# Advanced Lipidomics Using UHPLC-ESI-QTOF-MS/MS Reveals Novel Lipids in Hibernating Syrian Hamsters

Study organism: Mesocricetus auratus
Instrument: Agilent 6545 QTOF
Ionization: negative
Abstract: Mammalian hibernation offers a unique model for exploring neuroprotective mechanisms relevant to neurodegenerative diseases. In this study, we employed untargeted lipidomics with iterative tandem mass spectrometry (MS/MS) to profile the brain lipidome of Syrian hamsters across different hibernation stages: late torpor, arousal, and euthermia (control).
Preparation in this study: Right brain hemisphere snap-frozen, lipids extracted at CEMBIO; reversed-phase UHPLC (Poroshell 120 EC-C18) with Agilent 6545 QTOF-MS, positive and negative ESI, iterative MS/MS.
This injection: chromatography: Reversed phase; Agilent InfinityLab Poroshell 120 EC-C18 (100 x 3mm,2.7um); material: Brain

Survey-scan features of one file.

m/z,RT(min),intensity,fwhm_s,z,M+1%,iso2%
172.830,8.66,5.7e2,29,-,-,-
61.989,8.67,3.2e3,95,-,-,-
338.244,8.67,1.5e3,238,1,23,-
471.280,8.67,5.9e2,26,-,-,-
345.014,8.67,5.0e2,20,-,-,-
941.003,8.69,2.3e3,99,-,-,-
838.546,8.70,6.8e2,11,-,-,-
368.361,8.70,5.2e2,24,-,-,-
468.282,8.71,1.7e3,17,-,-,-
918.594,8.71,5.7e2,7,-,-,-
482.297,8.71,6.1e2,36,-,-,-
352.998,8.71,5.1e2,32,-,-,-
837.544,8.73,1.5e3,13,-,-,-
889.582,8.73,6.8e2,15,-,-,-
768.580,8.73,5.0e2,7,-,-,-
695.546,8.73,4.9e2,15,-,-,-
988.591,8.75,1.4e3,9,1,56,24
906.588,8.75,1.4e3,9,1,54,-
826.547,8.75,6.5e2,10,1,74,-
808.591,8.76,3.3e3,8,1,43,16
902.566,8.76,2.1e3,6,1,49,23
788.586,8.76,1.9e3,6,1,44,23
966.610,8.76,1.8e3,11,1,71,24
827.601,8.76,1.5e3,9,-,-,-
874.534,8.76,1.4e3,8,1,63,24
824.508,8.76,7.9e2,8,-,-,-
1112.582,8.76,6.2e2,9,-,-,-
824.585,8.78,1.9e3,8,1,47,-
1070.594,8.78,7.0e2,9,1,50,-
813.571,8.78,5.7e2,11,-,-,-
469.297,8.80,8.5e2,25,-,-,-
764.523,8.80,8.2e2,11,1,70,-
172.998,8.80,7.4e2,14,-,-,-
681.530,8.80,5.1e2,42,-,-,-
904.616,8.81,1.3e3,10,1,44,-
748.527,8.81,1.2e3,9,-,-,-
383.316,8.81,5.6e2,11,-,-,-
143.991,8.84,6.5e2,14,-,-,-
228.938,8.85,5.6e2,8,-,-,-
749.531,8.87,7.0e2,12,-,-,-
167.976,8.88,6.1e2,7,-,-,-
178.944,8.88,5.1e2,31,-,-,-
616.430,8.90,8.0e2,6,1,42,-
618.429,8.90,9.5e2,6,-,-,-
697.488,8.90,7.8e2,8,-,-,-
130.943,8.90,6.1e2,10,-,-,-
804.516,8.90,6.3e2,9,1,81,-
468.282,8.91,1.2e3,6,-,-,-
652.503,8.91,1.0e3,11,-,-,-
158.975,8.91,9.0e2,10,-,-,-
722.512,8.92,3.3e3,9,1,46,-
429.014,8.92,7.9e2,57,-,-,-
669.458,8.92,6.8e2,10,-,-,-
820.775,8.92,8.4e2,8,-,-,-
668.455,8.92,7.4e2,8,-,-,-
792.744,8.92,7.1e2,8,-,-,-
696.487,8.93,9.2e2,8,-,-,-
621.522,8.95,2.0e3,8,-,-,-
84.011,8.95,1.3e3,10,-,-,-
176.949,8.95,6.3e2,44,-,-,-
174.953,8.95,5.0e2,41,-,-,-
752.522,8.96,5.7e2,9,1,70,-
701.512,8.98,1.7e3,10,-,-,-
893.597,8.98,1.3e3,9,1,68,27
1117.622,8.98,1.0e3,8,1,88,-
830.490,8.98,9.0e2,7,1,58,-
1057.604,8.98,5.2e2,6,-,-,-
847.570,8.98,5.1e2,9,-,-,-
1035.620,9.00,2.7e3,8,1,48,17
171.066,9.00,1.2e3,9,-,-,-
765.568,9.00,1.0e3,9,1,62,55
624.502,9.00,7.7e2,7,1,61,-
836.578,9.00,7.2e2,7,1,58,-
715.574,9.00,6.8e2,9,-,-,-
979.611,9.00,6.8e2,8,-,-,-
975.599,9.00,6.5e2,11,1,73,-
671.502,9.00,6.2e2,9,-,-,-
294.179,9.00,5.0e2,31,-,-,-
811.592,9.02,1.2e3,9,1,54,-
897.610,9.02,9.6e2,9,1,46,-
814.604,9.02,9.1e2,9,-,-,-
726.504,9.02,9.1e2,8,-,-,-
813.531,9.02,7.3e2,7,-,-,-
1520.209,9.02,6.8e2,8,1,108,57
848.587,9.02,5.3e2,7,-,-,-
775.548,9.02,3.0e3,10,1,49,20
815.606,9.02,2.5e3,8,1,53,-
890.601,9.02,6.5e2,9,-,-,-
644.501,9.02,6.1e2,8,-,-,-
810.563,9.04,5.6e2,11,-,-,-
293.176,9.05,1.9e3,64,-,-,-
1523.172,9.06,1.3e3,9,1,110,51
763.527,9.06,6.7e2,10,1,53,-
1605.176,9.06,6.5e2,7,1,113,-
739.528,9.06,5.3e2,10,-,-,-
278.187,9.06,5.1e2,12,-,-,-
1608.138,9.11,1.1e3,9,1,85,45
772.557,9.11,9.0e2,4,-,-,-
839.562,9.11,8.8e2,14,-,-,-
730.471,9.11,5.9e2,13,-,-,-
819.574,9.11,1.5e3,8,-,-,-
1526.136,9.11,2.4e3,9,1,89,48
877.553,9.11,5.8e2,16,-,-,-
890.556,9.11,5.4e2,12,-,-,-
729.468,9.13,1.2e3,15,-,-,-
495.441,9.13,4.9e2,54,-,-,-
768.532,9.14,1.1e3,12,1,60,44
982.577,9.14,9.6e2,8,-,-,-
154.947,9.14,6.8e2,24,-,-,-
796.584,9.14,6.5e2,10,-,-,-
856.529,9.14,5.9e2,14,-,-,-
337.236,9.14,4.9e2,9,-,-,-
818.571,9.14,2.9e3,9,-,-,-
838.559,9.14,1.5e3,14,-,-,-
900.574,9.14,1.3e3,9,-,-,-
748.527,9.14,8.0e2,11,1,63,-
718.538,9.14,6.6e2,12,-,-,-
830.527,9.14,6.5e2,11,1,41,88
983.002,9.16,1.1e3,10,-,-,-
1120.586,9.16,1.0e3,11,1,49,-
850.534,9.16,7.6e2,13,1,57,-
687.544,9.16,7.0e2,13,1,63,-
841.614,9.16,6.5e2,6,-,-,-
896.560,9.18,1.0e3,14,1,50,-
817.573,9.18,7.6e2,14,-,-,-
811.471,9.18,6.1e2,14,-,-,-
915.455,9.18,5.3e2,15,-,-,-
383.316,9.18,4.9e2,19,-,-,-
1038.584,9.19,3.0e3,14,1,46,19
833.452,9.19,1.1e3,13,1,41,-
768.599,9.21,2.2e3,10,1,47,14
127.076,9.21,5.6e2,84,-,-,-
978.563,9.21,5.5e2,12,-,-,-
791.552,9.21,4.9e2,12,-,-,-
810.526,9.23,3.6e3,11,1,50,17
892.529,9.23,1.4e3,10,1,55,-
888.622,9.23,1.1e3,10,1,64,-
151.995,9.23,9.9e2,7,-,-,-
740.523,9.23,8.1e2,31,1,51,-
974.532,9.23,6.7e2,10,1,40,-
116.928,9.23,5.5e2,12,-,-,-
697.516,9.25,2.6e3,11,1,63,19
152.992,9.25,1.6e3,9,-,-,-
673.516,9.25,1.3e3,11,1,30,-
842.588,9.27,5.1e2,18,-,-,-
628.550,9.27,5.1e2,7,-,-,-
185.154,9.27,5.0e2,93,-,-,-
812.603,9.28,3.1e3,9,1,49,-
840.582,9.28,2.9e3,9,-,-,-
892.606,9.28,2.1e3,10,1,63,23
868.611,9.28,1.4e3,11,1,58,-
811.606,9.28,7.8e2,7,-,-,-
772.589,9.32,6.6e2,12,-,-,-
647.539,9.34,2.0e3,13,-,-,-
628.529,9.34,7.2e2,11,-,-,-
854.726,9.34,5.2e2,11,1,80,-
876.549,9.35,9.1e2,23,-,-,-
840.710,9.35,8.0e2,11,-,-,-
582.526,9.35,8.0e2,10,1,36,-
916.569,9.35,6.7e2,17,-,-,-
846.790,9.35,6.4e2,10,-,-,-
608.525,9.37,1.5e3,10,1,45,-
794.547,9.37,1.3e3,18,1,67,48
903.596,9.37,1.0e3,21,-,-,-
590.512,9.37,6.6e2,11,-,-,-
1066.605,9.37,6.5e2,22,-,-,-
858.548,9.37,6.4e2,19,-,-,-
521.368,9.37,5.2e2,54,-,-,-
844.588,9.39,3.1e3,18,-,-,-
481.323,9.39,1.1e3,53,-,-,-
84.011,9.39,1.1e3,10,-,-,-
843.589,9.39,9.2e2,20,-,-,-
822.570,9.39,7.8e2,17,-,-,-
856.542,9.39,5.3e2,20,1,59,-
646.552,9.39,5.3e2,7,-,-,-
746.568,9.39,5.2e2,8,-,-,-
624.481,9.39,5.1e2,12,-,-,-
579.393,9.41,3.0e3,55,1,42,-
621.473,9.41,2.6e3,20,-,-,-
1660.170,9.41,1.4e3,13,1,111,54
690.507,9.41,1.1e3,9,-,-,-
878.550,9.41,5.3e2,29,-,-,-
744.553,9.43,7.7e2,17,-,-,-
766.538,9.46,1.9e3,10,1,49,-
755.483,9.46,1.6e3,18,1,38,-
507.354,9.46,9.4e2,58,-,-,-
408.283,9.46,7.9e2,56,-,-,-
657.509,9.46,7.3e2,10,1,54,-
1147.605,9.47,6.9e2,22,-,-,-
837.487,9.47,6.0e2,26,-,-,-
581.394,9.49,6.5e2,55,-,-,-
699.531,9.49,5.1e2,10,-,-,-
1064.599,9.51,2.8e3,21,1,53,-
922.575,9.51,1.0e3,20,1,48,-
859.469,9.51,8.9e2,23,1,58,-
927.593,9.51,6.2e2,20,-,-,-
620.525,9.52,9.6e2,12,1,46,-
985.603,9.52,5.1e2,9,-,-,-
904.572,9.52,4.9e2,16,-,-,-
1146.602,9.54,1.1e3,23,-,-,-
1004.578,9.54,6.2e2,13,1,61,-
299.259,9.54,6.1e2,22,-,-,-
958.552,9.54,4.9e2,14,-,-,-
941.470,9.58,5.0e2,26,-,-,-
814.559,9.62,1.2e3,42,-,-,-
1036.547,9.62,1.1e3,11,1,54,-
898.535,9.62,8.1e2,11,1,56,-
1118.549,9.62,6.3e2,10,-,-,-
101.060,9.62,5.4e2,71,-,-,-
666.296,9.62,5.0e2,11,-,-,-
954.544,9.64,2.8e3,10,1,42,17
291.199,9.64,1.8e3,24,-,-,-
469.301,9.64,1.0e3,63,-,-,-
319.231,9.64,8.8e2,33,-,-,-
804.619,9.64,7.5e2,11,1,75,-
1042.606,9.64,5.3e2,11,-,-,-
810.604,9.66,5.5e2,10,-,-,-
744.599,9.68,2.3e3,10,1,49,-
277.183,9.68,2.3e3,19,-,-,-
807.594,9.68,1.7e3,7,1,44,-
780.575,9.68,1.3e3,8,1,48,47
1068.622,9.68,8.7e2,11,1,57,-
830.614,9.68,7.6e2,10,1,49,-
960.605,9.69,1.6e3,12,1,69,-
1008.607,9.69,1.2e3,14,1,61,-
1090.608,9.69,7.2e2,16,1,59,-
271.227,9.69,6.1e2,60,-,-,-
875.523,9.69,5.2e2,10,-,-,-
926.600,9.71,1.7e3,34,1,55,20
711.532,9.71,1.0e3,10,-,-,-
601.514,9.71,7.9e2,10,-,-,-
98.939,9.71,6.3e2,28,-,-,-
294.179,9.71,5.0e2,22,-,-,-
157.122,9.71,5.0e2,25,-,-,-
986.620,9.73,3.1e3,11,1,56,23
598.540,9.73,2.8e3,11,1,43,-
305.215,9.73,1.5e3,24,-,-,-
765.542,9.73,1.4e3,11,-,-,-
242.176,9.73,5.6e2,35,-,-,-
523.451,9.73,5.1e2,9,-,-,-
815.599,9.73,5.0e2,11,-,-,-
880.528,9.75,1.6e3,12,1,45,-
689.512,9.75,1.1e3,10,1,51,-
962.532,9.75,8.0e2,14,1,56,-
383.316,9.75,5.4e2,50,-,-,-
145.050,9.78,5.4e2,12,-,-,-
681.530,9.78,5.2e2,23,-,-,-
868.606,9.80,3.4e3,11,1,63,23
950.609,9.80,1.0e3,11,1,49,-
278.187,9.80,5.7e2,30,-,-,-
812.624,9.82,7.8e2,10,1,42,-
253.082,9.82,6.0e2,17,-,-,-
421.297,9.82,5.5e2,81,-,-,-
453.394,9.84,6.7e2,48,-,-,-
352.999,9.84,4.9e2,18,-,-,-
1032.612,9.85,6.4e2,9,1,47,-
451.329,9.88,6.9e2,16,-,-,-
756.598,9.90,1.7e3,9,-,-,-
152.992,9.90,2.8e3,99,-,-,-
792.574,9.90,1.0e3,10,1,49,31
876.622,9.90,7.2e2,10,1,49,-
143.991,9.90,5.7e2,23,-,-,-
96.959,9.90,5.4e2,5,-,-,-
183.004,9.90,9.0e2,6,-,-,-
816.619,9.90,5.9e2,13,-,-,-
519.284,9.92,5.3e2,23,-,-,-
806.590,9.94,9.1e2,13,-,-,-
757.601,9.94,8.5e2,10,-,-,-
228.938,9.96,5.8e2,17,-,-,-
309.172,9.96,5.0e2,45,-,-,-
873.630,9.96,1.1e3,9,-,-,-
146.967,9.96,6.0e2,23,-,-,-
955.633,9.96,6.0e2,9,-,-,-
596.544,9.97,7.3e2,23,-,-,-
770.614,9.97,7.2e2,7,-,-,-
517.297,9.97,6.4e2,16,-,-,-
149.979,9.98,1.2e3,17,-,-,-
102.932,9.98,5.0e2,16,-,-,-
89.024,9.99,7.7e2,12,-,-,-
124.966,9.99,5.9e2,27,-,-,-
182.970,9.99,5.7e2,14,-,-,-
595.541,9.99,1.7e3,22,-,-,-
312.172,9.99,6.1e2,37,-,-,-
116.972,9.99,5.5e2,18,-,-,-
142.020,9.99,5.1e2,6,-,-,-
793.633,10.00,5.8e2,9,-,-,-
176.949,10.00,6.4e2,50,-,-,-
874.633,10.00,6.0e2,8,-,-,-
773.577,10.02,7.2e2,13,-,-,-
824.548,10.03,2.6e3,12,-,-,-
519.281,10.03,5.9e2,24,-,-,-
906.545,10.05,1.2e3,12,1,54,-
988.546,10.05,6.5e2,14,-,-,-
79.965,10.05,5.2e2,28,-,-,-
797.530,10.06,1.6e3,9,-,-,-
825.549,10.06,1.4e3,12,1,31,-
120.039,10.06,5.1e2,44,-,-,-
823.560,10.08,3.0e3,10,-,-,-
849.547,10.10,3.4e3,8,-,-,-
636.536,10.10,7.1e2,11,-,-,-
213.185,10.10,5.6e2,6,-,-,-
879.532,10.10,5.2e2,16,-,-,-
613.515,10.11,3.0e3,10,-,-,-
930.544,10.11,2.4e3,11,1,59,-
395.313,10.11,1.1e3,46,1,39,-
756.554,10.11,8.1e2,13,-,-,-
1013.550,10.11,7.4e2,12,-,-,-
132.923,10.11,6.4e2,59,-,-,-
851.524,10.11,6.3e2,7,-,-,-
666.296,10.11,6.0e2,14,-,-,-
439.378,10.11,5.0e2,58,-,-,-
612.547,10.12,1.0e3,9,-,-,-
297.279,10.12,5.9e2,7,-,-,-
411.347,10.12,5.6e2,81,-,-,-
511.349,10.12,1.7e3,258,-,-,-
101.060,10.12,5.2e2,10,-,-,-
587.500,10.12,4.9e2,10,-,-,-
664.513,10.14,1.0e3,10,-,-,-
550.520,10.14,9.3e2,9,1,48,-
944.610,10.14,7.3e2,11,-,-,-
581.394,10.14,6.7e2,13,-,-,-
278.186,10.14,5.0e2,15,-,-,-
864.612,10.14,3.3e3,10,-,-,-
614.518,10.15,1.1e3,10,-,-,-
850.543,10.15,1.0e3,12,-,-,-
586.496,10.15,9.7e2,11,-,-,-
1094.550,10.15,7.7e2,10,1,67,-
757.556,10.15,5.8e2,7,-,-,-
1012.547,10.16,1.1e3,13,-,-,-
874.536,10.16,7.7e2,12,1,48,-
468.281,10.16,2.2e3,42,-,-,-
865.612,10.16,9.4e2,10,-,-,-
932.548,10.16,6.1e2,12,-,-,-
1074.609,10.16,5.5e2,11,-,-,-
741.543,10.18,2.4e3,12,-,-,-
904.617,10.18,1.8e3,12,1,53,28
353.342,10.18,6.5e2,19,-,-,-
992.607,10.18,5.1e2,12,-,-,-
642.566,10.18,4.9e2,9,-,-,-
126.058,10.18,4.9e2,8,-,-,-
849.570,10.19,2.8e3,9,1,55,-
1052.628,10.19,1.2e3,10,-,-,-
942.005,10.19,5.0e2,114,-,-,-
791.600,10.21,3.6e3,10,1,53,-
814.619,10.21,3.1e3,7,-,-,-
842.596,10.21,1.4e3,10,-,-,-
870.627,10.21,8.2e2,10,-,-,-
813.622,10.21,6.3e2,11,-,-,-
860.554,10.21,5.1e2,9,1,55,-
1134.631,10.21,5.1e2,13,-,-,-
764.581,10.22,2.2e3,9,1,45,-
728.604,10.22,1.7e3,11,1,56,19
794.612,10.22,9.9e2,8,-,-,-
1053.631,10.22,8.4e2,11,-,-,-
996.618,10.22,5.6e2,14,-,-,-
99.925,10.23,1.9e3,27,-,-,-
815.623,10.23,1.4e3,8,-,-,-
96.960,10.23,5.4e2,5,-,-,-
666.545,10.23,4.9e2,10,-,-,-
793.607,10.24,6.5e2,8,-,-,-
843.600,10.25,7.1e2,10,-,-,-
512.353,10.25,5.9e2,11,-,-,-
580.530,10.25,6.9e2,9,1,47,-
851.579,10.25,5.0e2,13,-,-,-
790.631,10.27,1.1e3,10,-,-,-
643.526,10.27,7.6e2,10,1,42,-
145.049,10.27,5.4e2,3,-,-,-
482.298,10.27,5.1e2,26,-,-,-
299.258,10.28,5.6e2,30,-,-,-
803.627,10.28,1.0e3,11,1,59,-
782.569,10.28,9.1e2,13,1,46,-
871.630,10.28,5.6e2,10,-,-,-
517.297,10.29,6.9e2,10,-,-,-
640.551,10.29,6.3e2,10,-,-,-
582.369,10.31,6.2e2,18,-,-,-
776.580,10.32,1.0e3,12,-,-,-
110.007,10.32,7.0e2,14,-,-,-
695.545,10.33,8.0e2,28,-,-,-
770.569,10.33,7.9e2,15,1,48,-
624.556,10.34,1.6e3,18,1,46,-
113.023,10.34,6.3e2,4,-,-,-
551.014,10.35,5.5e2,3,-,-,-
511.017,10.35,1.3e3,72,-,-,-
807.594,10.35,9.1e2,10,-,-,-
345.015,10.35,6.4e2,15,-,-,-
806.591,10.36,1.5e3,11,-,-,-
824.616,10.36,5.1e2,18,-,-,-
156.943,10.37,6.0e2,56,-,-,-
777.583,10.37,5.5e2,13,-,-,-
180.940,10.39,5.4e2,13,-,-,-
226.163,10.40,5.2e2,3,-,-,-
715.973,10.40,1.0e3,98,-,-,-
188.960,10.40,4.9e2,5,-,-,-
170.833,10.41,8.0e2,3,-,-,-
675.021,10.41,5.8e2,72,-,-,-
154.947,10.42,6.5e2,29,-,-,-
167.976,10.42,8.3e2,10,-,-,-
1006.009,10.42,6.7e2,18,-,-,-
389.291,10.42,6.4e2,26,-,-,-
124.966,10.42,4.9e2,12,-,-,-
